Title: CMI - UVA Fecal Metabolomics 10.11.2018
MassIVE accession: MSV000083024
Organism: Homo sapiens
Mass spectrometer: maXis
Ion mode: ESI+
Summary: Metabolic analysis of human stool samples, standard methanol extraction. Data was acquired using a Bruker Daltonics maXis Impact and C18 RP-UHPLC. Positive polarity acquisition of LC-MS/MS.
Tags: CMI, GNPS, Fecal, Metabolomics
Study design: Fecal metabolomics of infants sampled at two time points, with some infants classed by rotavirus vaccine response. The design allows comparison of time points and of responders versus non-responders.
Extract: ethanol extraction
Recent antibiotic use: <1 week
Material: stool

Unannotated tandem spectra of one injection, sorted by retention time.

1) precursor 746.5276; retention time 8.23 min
dominant (above 40% of base peak): 81.0306	99.0781	117.0910	157.1025	175.1319	186.1242	233.1792	447.2909	505.3373	563.3810	621.4230	679.4552	744.8403
intermediate (10-40%): 101.0970	115.0757	157.1262	206.1423	273.1885	313.1976	331.2105	371.2471	389.2503	448.2961	505.2860	622.4285	687.1320	737.5027	738.5090

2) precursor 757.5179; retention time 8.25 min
dominant (above 40% of base peak): 757.5156
minor (below 10%): 91.0811	98.1042	99.0811	117.9614	119.0806	124.9972	177.1153	184.0736	186.1243	190.9852	215.1488	271.1598	273.1510	324.2160	330.1989	390.2559	412.8517	421.1826	429.3144	441.3060	447.2814	475.2162	505.3384	563.3864	621.4289	669.4252	750.6961

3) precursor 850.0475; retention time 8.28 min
dominant (above 40% of base peak): 808.0011
intermediate (10-40%): 245.9373	809.0053
minor (below 10%): 167.9381	175.9882	212.9144	236.9598	248.9176	319.9316	431.9455	533.3784	543.9749	563.9637	655.9912	675.9821	676.9766	850.0550

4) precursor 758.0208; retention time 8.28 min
dominant (above 40% of base peak): 758.0181
minor (below 10%): 99.0804	115.0772	117.0901	121.0976	125.0965	155.9605	160.9758	184.0734	186.1237	202.0843	213.1025	215.1431	233.1666	239.9909	244.1687	264.1702	356.2523	357.2764	371.2431	406.9212	487.3197	505.3298	563.3733	619.3961	699.4378	737.4980	755.5090

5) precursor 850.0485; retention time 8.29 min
dominant (above 40% of base peak): 808.0017	809.0015
intermediate (10-40%): 675.9822
minor (below 10%): 227.9262	246.9229	248.9244	299.9242	319.9366	328.9723	359.9449	391.9346	533.3800	543.9586	583.9798	655.9768	850.0378

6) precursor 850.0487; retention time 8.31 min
dominant (above 40% of base peak): 808.0020
intermediate (10-40%): 245.9375	809.0121
minor (below 10%): 164.9574	227.9238	228.9089	246.9198	247.9328	317.9365	431.9431	655.9747	675.9760	695.9891	810.0129	850.0425

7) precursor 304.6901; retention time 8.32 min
dominant (above 40% of base peak): 116.9711	139.9875	141.9810
intermediate (10-40%): 85.0993	90.9515	107.0328	115.0545	123.1207	133.0984	135.0436	135.0798	145.0893	148.9593	151.0519	169.9977	171.1180	181.1044	195.1225	222.2341	234.0594	238.1033	238.1347	283.0294	285.1696	288.2021	297.0677	302.2395	303.1094

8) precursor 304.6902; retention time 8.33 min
dominant (above 40% of base peak): 139.9870
intermediate (10-40%): 81.0706	93.0715	95.0867	115.9659	122.0879	126.9707	141.9880	164.0626	172.9984	175.9933	177.1421	201.8639	210.1559	216.8753	225.1658	229.1513	243.1240	251.1503	253.1641	271.1732	272.1787	294.1779	296.1039
minor (below 10%): 116.9694	127.9983	172.0830	255.1266

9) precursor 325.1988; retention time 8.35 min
dominant (above 40% of base peak): 261.8949	325.2003
intermediate (10-40%): 100.9721	116.9697	126.9712	129.1332	139.9859	141.9807	149.0976	156.9920	181.0510	192.1100	192.8668	202.8652	215.8933	222.8647	243.8822	245.8850	246.9062	249.8539	259.9001	262.8581	265.2207	279.9098	294.1880	315.2296
minor (below 10%): 121.1008	121.9770

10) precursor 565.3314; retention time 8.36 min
dominant (above 40% of base peak): 282.2784	299.3069	310.3087	565.3381
intermediate (10-40%): 281.2993	283.2801	309.3242	311.3136	327.3380	337.1193	562.4031	563.3764
minor (below 10%): 81.9998	93.0700	119.0840	125.0996	145.0458	207.7571	215.0790	227.2021	261.1330	281.2484	300.3117	321.0933	329.3343	461.8617	548.5327	562.4479

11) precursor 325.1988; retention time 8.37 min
dominant (above 40% of base peak): 115.9619	261.8923	325.1991
intermediate (10-40%): 99.0449	116.9735	118.9650	128.9603	129.1260	133.9746	139.9817	141.9872	202.8683	215.8896	220.8775	228.8971	230.8812	235.8975	251.9102	263.8886	269.1333	279.1334	279.9016	293.6904	299.1117
minor (below 10%): 84.0525	125.1007	305.1075	323.2234

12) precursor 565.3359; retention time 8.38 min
dominant (above 40% of base peak): 282.2803	310.3123	565.3332
intermediate (10-40%): 123.0433	205.1147	217.9956	253.1066	279.2363	281.2961	283.2752	284.2858	299.3038	309.3218	311.3157	327.3412	327.3951	337.1036
minor (below 10%): 113.0602	156.0731	170.0551	199.0480	227.0635	293.1318	300.3103	312.3119	327.2040	535.6866	563.5053

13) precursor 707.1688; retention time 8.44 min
dominant (above 40% of base peak): 707.1683
intermediate (10-40%): 169.0527	209.0279	223.0649	355.0720	365.1411	431.0846
minor (below 10%): 89.0629	118.0857	150.0653	150.1387	160.9112	166.1254	171.1060	177.0834	225.0453	231.0351	240.8981	267.0208	285.0056	302.0568	336.7097	339.1711	356.0721	365.2110	407.9665	444.1037	703.4836

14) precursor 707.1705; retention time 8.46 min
dominant (above 40% of base peak): 365.1373	707.1697
intermediate (10-40%): 211.0183	225.0415	227.0404	266.9972	281.0453	366.1491	372.1004	373.1075	447.1216	705.4966
minor (below 10%): 95.0466	122.0598	145.1340	197.1255	204.0076	241.0927	282.0469	301.0626	355.0740	357.0977	371.1006	381.9439	383.2211	432.0942	448.1392	705.5420

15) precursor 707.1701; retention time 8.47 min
dominant (above 40% of base peak): 707.1711
intermediate (10-40%): 365.1350
minor (below 10%): 95.0875	121.1025	144.0729	145.0986	190.9100	207.0271	208.9186	223.0639	254.2091	281.0578	285.0304	287.0098	297.0845	298.0923	299.0594	301.0627	355.0681	359.0456	366.1486	371.1040	447.1200	448.1240	579.9855	622.0179	688.4950	705.5229

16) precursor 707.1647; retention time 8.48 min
dominant (above 40% of base peak): 365.1331	707.1669
intermediate (10-40%): 137.0600	337.1048	366.1384	372.1007	429.0862
minor (below 10%): 125.0961	132.0985	171.1175	207.9625	209.0163	225.0411	226.9162	227.0381	237.1127	248.9071	251.9706	265.1860	271.1211	357.0649	371.1027	425.1674	433.0777	559.5544	623.9896	703.5272	704.5108

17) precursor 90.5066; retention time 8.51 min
dominant (above 40% of base peak): 88.0043
intermediate (10-40%): 85.9442

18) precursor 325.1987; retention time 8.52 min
dominant (above 40% of base peak): 325.1972
intermediate (10-40%): 179.1769	192.8738	230.8638	233.8947	243.8878	261.8950	279.9029
minor (below 10%): 96.0879	100.1223	115.9639	116.9715	117.9598	131.0030	133.9780	136.0826	155.0731	165.1210	174.9622	203.1078	210.8785	211.0023	222.8657	231.9034	244.8993	263.8799	265.0241	280.9053

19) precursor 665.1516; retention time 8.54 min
dominant (above 40% of base peak): 108.0853	117.0919
intermediate (10-40%): 87.0428	99.0784	101.0986	115.0744	137.1064	157.1193	175.1332	176.1396	233.1768	663.4590
minor (below 10%): 111.1175	118.0949	120.0789	146.1107	177.1475	239.9331	267.0285	270.1250	295.1942	325.1986	338.0990	365.1399	662.4735	662.9698	663.4167	663.5672

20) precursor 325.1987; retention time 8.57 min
dominant (above 40% of base peak): 261.8944	325.1967
intermediate (10-40%): 110.0726	116.9754	136.9960	150.1307	160.0099	165.1284	171.1163	174.8745	179.0434	192.8734	202.8661	208.8894	210.8821	213.8943	222.8716	230.8863	235.9047	238.8698	243.8825	245.8753	253.8851	259.8997	262.8892	263.8909	279.9060	280.9001

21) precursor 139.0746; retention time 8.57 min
dominant (above 40% of base peak): 139.0745
intermediate (10-40%): 77.0371	85.0278	111.0795	116.9730	126.9715
minor (below 10%): 97.0620	98.9730	99.0792	115.9629	118.9633	119.9550	121.0650	125.9576

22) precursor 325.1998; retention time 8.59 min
dominant (above 40% of base peak): 115.9668	210.8841	261.8963	279.9039
intermediate (10-40%): 116.9759	117.9618	118.9669	123.0874	126.9626	141.1251	143.0661	145.9900	165.0488	177.1212	180.1384	192.8654	193.0891	197.0774	204.8629	215.8868	220.8710	238.8797	243.8789	244.8886	259.9178	263.8939	266.3084	280.8754

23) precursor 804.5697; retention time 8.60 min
dominant (above 40% of base peak): 81.0295	117.0900	186.1235	215.1450	389.2556	447.2899	505.3367	563.3805	621.4098	679.4674
intermediate (10-40%): 101.0968	115.0727	157.1023	175.1338	177.1184	197.1152	233.1762	244.1617	273.1918	313.2021	331.2149	371.2426	506.3378	622.4241	680.4540	737.4985	738.4935	795.5424

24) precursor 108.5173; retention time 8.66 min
dominant (above 40% of base peak): 97.0100
intermediate (10-40%): 88.0079	89.0021	100.0137	106.0127
minor (below 10%): 90.9489	98.0325

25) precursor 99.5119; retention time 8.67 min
dominant (above 40% of base peak): 88.0031	97.0089
intermediate (10-40%): 76.0987	89.0009	93.0013	97.1164	98.0118

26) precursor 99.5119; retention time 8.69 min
dominant (above 40% of base peak): 88.0038	97.0091
intermediate (10-40%): 78.9994	96.8881	98.0041
minor (below 10%): 83.9985

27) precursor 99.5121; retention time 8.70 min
dominant (above 40% of base peak): 88.0031	97.0094
intermediate (10-40%): 78.9943	96.8766
minor (below 10%): 83.9982	88.9977	96.0120

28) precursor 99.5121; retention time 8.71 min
dominant (above 40% of base peak): 88.0039	97.0086	98.0080
intermediate (10-40%): 77.0101	78.9990	89.0040
minor (below 10%): 84.9428	87.9738	92.9488	97.9570

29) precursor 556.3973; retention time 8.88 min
dominant (above 40% of base peak): 87.0432	108.0846	117.0903	175.1305
intermediate (10-40%): 81.0311	99.0788	101.0588	109.0894	115.0777	121.1043	166.1188	177.1160	185.1160	201.8172	211.1326	215.1498	233.1717	244.1662	291.2349	309.2307	350.7154	389.2566	429.2794	447.3026	488.3219	489.8070	505.3332	538.5280

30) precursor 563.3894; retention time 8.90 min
dominant (above 40% of base peak): 81.0294	99.0797	117.0930	215.1436	310.3056	389.2487	447.2931	561.4141
intermediate (10-40%): 157.1220	186.1241	224.8920	244.1674	255.1657	271.1492	281.2998	282.2899	313.2010	331.1442	331.2033	379.7414	380.2424	380.7488	429.2873	438.7979	448.2958	467.8104	507.2387	563.3815

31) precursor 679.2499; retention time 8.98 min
dominant (above 40% of base peak): 337.1044	365.1348	366.1404
intermediate (10-40%): 108.0868	115.0713	117.0915	173.1188	175.1315	338.1159	350.2566	439.2063	449.2384	666.6461	677.4665
minor (below 10%): 124.0517	137.1113	188.1504	189.1644	200.1203	204.8790	225.1055	282.2801	305.2095	363.3224	617.5460	621.3308	630.4460	642.6115

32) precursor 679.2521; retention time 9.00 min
dominant (above 40% of base peak): 337.1041	365.1347
intermediate (10-40%): 99.0808	291.2163	366.1409
minor (below 10%): 81.0698	102.9491	111.0056	118.0879	135.1151	187.1488	203.0544	225.0414	225.9314	232.1410	254.8538	312.1551	317.2214	338.1010	343.2333	367.1484	369.9987	402.7391	411.3632	451.1558	452.3574	467.8242	677.4425

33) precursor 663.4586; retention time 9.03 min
dominant (above 40% of base peak): 327.0765	383.1394	439.2049	440.2054	495.2706	551.3245	607.3986	608.3912
intermediate (10-40%): 102.0917	131.0800	147.1226	149.0401	233.0400	251.0439	283.0849	292.0896	365.1343	384.1364	403.2470	496.2679	576.4621	608.4715	660.4702	661.4670	661.5263
minor (below 10%): 101.0699	221.0093	328.0824

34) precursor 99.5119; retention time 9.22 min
dominant (above 40% of base peak): 97.0093
intermediate (10-40%): 78.9977	88.0044	98.0067
minor (below 10%): 82.0631	92.9955

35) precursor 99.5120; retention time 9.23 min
dominant (above 40% of base peak): 88.0046	97.0094
intermediate (10-40%): 78.9967

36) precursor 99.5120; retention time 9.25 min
dominant (above 40% of base peak): 88.0041	97.0087
intermediate (10-40%): 89.0005	98.0078
minor (below 10%): 78.9987	83.9964	84.9438	97.0471

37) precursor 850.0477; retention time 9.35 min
dominant (above 40% of base peak): 808.0022
intermediate (10-40%): 245.9378	675.9800	809.0049
minor (below 10%): 210.9181	227.9277	228.9119	247.9322	299.9239	543.9586	807.9182	845.6331

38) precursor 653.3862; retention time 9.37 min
dominant (above 40% of base peak): 337.1062	653.3875
minor (below 10%): 87.0428	95.0882	107.0840	111.0330	134.0999	147.0812	154.9030	170.0537	189.0238	194.9935	195.1477	273.1846	295.1455	316.8602	338.1070	411.3729	518.7756	561.5020	595.3131	601.3120

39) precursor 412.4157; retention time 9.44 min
dominant (above 40% of base peak): 97.0998	410.4344	412.4170
intermediate (10-40%): 81.0681	83.0841	86.0581	95.0490	97.0626	105.0299	109.0993	111.0455	111.0788	123.0775	123.1160	128.1062	153.1265	158.1519	167.1747	178.1390	179.1868	180.0605	237.1505	252.1395	345.1490	359.3634	369.3856	394.4078	410.3415

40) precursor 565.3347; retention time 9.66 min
dominant (above 40% of base peak): 565.3356
intermediate (10-40%): 282.2797	299.3049	310.3087
minor (below 10%): 94.0665	105.0688	118.0908	133.0989	137.1324	157.0808	169.0887	193.0903	199.0563	211.1371	211.1840	216.0629	223.0947	230.1383	262.2342	264.2648	281.2844	283.1606	287.1116	298.0777	299.2675	311.3153	327.3468	546.5208

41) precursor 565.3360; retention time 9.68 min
dominant (above 40% of base peak): 565.3403
intermediate (10-40%): 282.2806	310.3045
minor (below 10%): 81.0707	93.0680	95.0822	99.0824	110.1025	115.0732	122.1054	123.0815	133.0662	149.0947	163.1164	195.1345	196.1121	209.1324	211.1685	262.2566	281.8962	283.2740	288.1544	303.8700	311.3133	315.1727	344.2807	503.3836	516.1132

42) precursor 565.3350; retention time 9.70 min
dominant (above 40% of base peak): 565.3356
intermediate (10-40%): 310.3098
minor (below 10%): 81.0710	97.0626	99.0484	122.0699	123.0833	131.0654	152.0013	153.1277	155.0303	166.1177	181.0788	230.0376	266.2821	282.2881	283.2809	285.3004	295.1159	311.3156	327.3437	337.0980	338.3076	374.1881	453.2005	493.2237	519.3313	521.5102

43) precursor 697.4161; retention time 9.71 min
dominant (above 40% of base peak): 697.4137
minor (below 10%): 95.0836	97.1033	119.0833	121.0647	121.1023	131.0741	145.0998	146.0165	157.8536	170.0527	190.0038	193.1546	197.0056	223.1004	271.1888	288.9840	331.1340	355.2706	397.2025	402.2419	443.3005	449.2417	454.2953	527.4540	585.2872	651.4062	695.5741

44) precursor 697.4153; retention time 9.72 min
dominant (above 40% of base peak): 697.4156
minor (below 10%): 87.0425	123.0406	155.0275	162.9655	184.0669	191.0181	202.9981	214.1170	228.0952	228.1700	262.2538	269.0404	271.1504	323.1917	351.2132	365.1896	367.2965	371.2112	391.2804	399.1584	454.2607	464.2082	585.2899	617.0332	669.2634	695.3398	695.5361

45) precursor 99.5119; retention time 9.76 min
dominant (above 40% of base peak): 97.0101
intermediate (10-40%): 76.9321	80.9719	88.0044
minor (below 10%): 79.9557	97.9997

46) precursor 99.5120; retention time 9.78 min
dominant (above 40% of base peak): 97.0106
intermediate (10-40%): 76.9339	83.9989	88.0035	98.0101
minor (below 10%): 88.9986

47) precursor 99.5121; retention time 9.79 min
dominant (above 40% of base peak): 97.0100
intermediate (10-40%): 88.0031
minor (below 10%): 88.0247

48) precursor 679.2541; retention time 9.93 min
dominant (above 40% of base peak): 365.1355
intermediate (10-40%): 337.1049	677.4854
minor (below 10%): 81.0701	109.0999	115.0758	137.1043	147.0480	157.0922	164.9714	179.1726	202.9878	235.1012	244.1766	245.1331	256.2388	318.9664	338.8013	345.2326	366.1377	409.3708	416.2806	423.0521	423.1314	504.9841	556.2853	663.3354	676.5300

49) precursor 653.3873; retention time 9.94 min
dominant (above 40% of base peak): 337.1037	653.3877
intermediate (10-40%): 87.0458	117.0897	137.1061	264.2713	505.3474
minor (below 10%): 77.0631	93.0680	99.0796	101.0952	108.0854	157.1240	175.1326	186.1248	195.8029	196.1357	214.0879	233.1744	244.1616	265.2787	313.2094	338.1125	389.2547	447.3019	563.3680	632.6316	651.7043

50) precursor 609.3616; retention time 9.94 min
dominant (above 40% of base peak): 609.3615
minor (below 10%): 81.0694	93.0681	99.0850	101.0431	119.0858	126.0308	132.0087	137.1070	141.0537	165.9794	166.0968	173.1019	181.0701	191.1114	209.0754	214.0776	292.2220	295.1565	329.1614	353.2262	357.1987	359.1606	398.0483	571.4619	606.3986	607.4666	607.5391

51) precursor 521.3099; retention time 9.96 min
dominant (above 40% of base peak): 521.3098
minor (below 10%): 97.0981	116.9989	124.0954	126.0289	149.0431	150.0433	151.1014	164.9242	174.9942	190.9006	191.0704	208.0359	208.9121	213.0166	215.1249	223.0687	271.0649	281.0521	299.0590	299.1246	300.0521	347.1648	409.1923	451.0429	451.2029	519.2624	519.3320

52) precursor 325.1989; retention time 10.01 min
dominant (above 40% of base peak): 325.1993
intermediate (10-40%): 90.9766	97.0804	116.9741	155.9034	161.0974	208.8907	215.8971	220.8773	231.1317	233.8982	251.9110	261.8976	262.9004	280.9261	302.9200	323.1427
minor (below 10%): 83.0841	144.1389	153.0622	192.8697	201.0081	232.8716	235.8936	255.1339	277.9111	281.9067	302.9994
